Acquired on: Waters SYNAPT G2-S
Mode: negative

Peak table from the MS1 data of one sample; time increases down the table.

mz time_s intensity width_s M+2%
326.901 816 3.0e2 12 -
451.791 816 2.3e2 7 -
456.858 817 1.4e2 20 -
173.872 818 2.4e2 24 -
306.859 818 1.7e2 20 -
528.903 818 1.6e2 14 -
505.796 819 2.8e2 17 -
152.917 819 2.0e2 15 -
583.742 819 1.6e2 5 -
379.820 819 1.6e2 20 -
523.769 819 1.5e2 15 -
241.911 819 1.5e2 12 -
178.978 821 2.7e2 10 -
326.833 821 2.5e2 11 -
343.912 821 1.9e2 20 -
295.837 821 1.5e2 13 -
326.903 822 3.2e2 10 -
186.874 822 1.7e2 7 -
184.950 822 1.7e2 19 -
457.978 822 1.6e2 10 -
412.977 822 1.5e2 14 -
264.876 822 1.3e2 12 -
498.782 823 2.2e2 13 -
421.839 824 2.8e2 21 -
407.813 824 2.8e2 17 -
278.853 824 2.4e2 19 -
258.917 824 1.9e2 32 -
441.789 824 1.9e2 11 -
375.836 824 1.7e2 11 -
684.085 824 1.6e2 7 -
162.982 824 1.4e2 13 -
507.801 824 1.4e2 8 -
160.894 824 1.2e2 9 -
359.871 825 2.6e2 8 -
505.800 825 2.4e2 8 -
233.931 825 2.0e2 12 -
460.838 825 1.9e2 14 -
221.876 825 1.4e2 9 -
391.841 826 2.6e2 13 -
237.908 826 2.5e2 31 -
